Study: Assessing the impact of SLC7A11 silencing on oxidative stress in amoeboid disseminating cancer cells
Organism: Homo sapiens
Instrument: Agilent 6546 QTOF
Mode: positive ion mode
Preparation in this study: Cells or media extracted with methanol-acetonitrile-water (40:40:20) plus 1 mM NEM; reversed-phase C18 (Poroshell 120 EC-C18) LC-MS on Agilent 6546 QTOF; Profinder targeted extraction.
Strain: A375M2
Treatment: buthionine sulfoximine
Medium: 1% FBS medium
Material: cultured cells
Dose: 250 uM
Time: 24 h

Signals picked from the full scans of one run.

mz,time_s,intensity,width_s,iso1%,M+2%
167.069,1101,1.6e4,7,-,-
446.236,1101,1.5e4,9,34,-
103.054,1101,5.7e3,4,-,-
524.274,1101,5.3e3,5,-,-
323.158,1102,2.0e4,6,19,-
818.355,1102,1.3e4,7,48,-
400.340,1102,1.0e4,5,-,-
459.131,1102,7.0e3,5,-,-
876.037,1102,6.5e3,12,-,-
453.370,1102,6.1e3,6,-,-
661.273,1103,8.6e3,6,-,-
363.213,1103,8.5e3,10,40,-
599.235,1103,7.6e3,5,-,-
639.290,1103,5.0e3,4,-,-
285.093,1104,1.4e4,7,-,-
829.531,1104,6.7e3,16,-,-
407.165,1105,9.8e3,6,-,-
898.045,1105,6.1e3,27,56,-
534.407,1105,5.2e3,62,-,-
408.291,1106,1.9e4,5,-,-
673.207,1106,1.3e4,5,-,-
668.252,1106,9.1e3,6,-,-
793.239,1106,7.5e3,4,-,-
812.491,1106,5.5e3,7,-,-
876.029,1107,9.4e3,22,41,-
381.144,1107,8.5e3,6,-,-
551.244,1107,5.2e3,5,-,-
286.309,1108,1.3e4,6,-,-
373.366,1108,8.5e3,26,-,-
270.315,1108,7.5e3,8,-,-
321.143,1108,7.4e3,7,-,-
898.546,1108,7.2e3,20,-,-
526.291,1108,7.0e3,7,-,-
556.388,1108,6.4e3,10,-,-
895.566,1108,5.2e3,29,-,-
878.508,1109,1.1e4,26,59,-
851.539,1109,9.1e3,35,92,-
389.170,1109,8.9e3,6,-,-
315.154,1109,5.8e3,7,-,-
776.438,1109,5.5e3,8,-,-
365.191,1110,1.2e4,6,24,99
856.996,1110,1.2e4,32,-,-
876.531,1110,1.0e4,23,-,-
328.355,1110,8.5e3,4,-,-
855.021,1110,7.3e3,20,-,-
874.058,1110,6.9e3,17,-,-
720.462,1110,5.4e3,10,-,-
791.958,1110,5.3e3,21,-,-
383.160,1110,5.3e3,4,-,-
550.624,1110,5.0e3,21,-,-
832.004,1111,1.6e4,30,98,-
223.062,1111,1.6e4,5,-,-
337.073,1111,1.1e4,5,-,-
820.456,1111,8.1e3,25,50,-
207.031,1111,6.9e3,6,-,-
842.968,1111,5.9e3,32,71,-
297.081,1111,5.4e3,5,-,-
710.391,1111,5.4e3,11,-,-
864.979,1111,5.1e3,15,56,-
281.050,1111,5.0e3,4,-,-
703.407,1112,1.3e4,5,-,-
309.277,1112,1.1e4,5,-,-
658.378,1112,1.1e4,8,-,-
900.520,1112,8.0e3,27,80,-
295.188,1112,7.3e3,10,-,-
411.356,1112,7.3e3,5,-,-
852.544,1112,5.7e3,25,-,-
898.036,1112,5.6e3,15,-,-
372.363,1113,2.8e4,28,-,-
209.152,1113,1.6e4,7,-,-
835.486,1113,8.9e3,31,-,-
857.497,1113,8.1e3,29,-,-
426.356,1113,7.2e3,7,-,-
653.357,1113,6.8e3,5,-,-
283.262,1114,2.3e4,6,-,-
829.526,1114,1.3e4,29,77,-
854.017,1114,1.2e4,26,104,-
359.199,1114,9.5e3,6,-,-
879.010,1114,9.2e3,27,55,-
381.181,1114,7.1e3,5,-,-
877.037,1114,6.5e3,25,-,-
237.147,1114,6.2e3,5,-,-
873.553,1114,6.1e3,26,98,-
251.236,1115,2.4e4,32,26,-
809.992,1115,2.0e4,29,89,-
785.501,1115,1.6e4,30,-,-
282.278,1115,1.2e4,28,31,-
766.981,1115,6.8e3,8,-,-
798.450,1115,6.6e3,10,-,-
813.974,1115,6.2e3,30,-,-
777.430,1115,5.3e3,28,-,-
812.469,1116,2.4e4,30,82,-
788.481,1116,2.0e4,31,20,-
807.514,1116,1.5e4,30,86,-
856.495,1116,1.4e4,26,-,-
813.484,1116,7.5e3,17,-,-
820.959,1116,7.3e3,34,51,-
830.530,1116,6.7e3,25,-,-
769.946,1116,6.3e3,32,-,-
742.488,1116,5.3e3,9,-,-
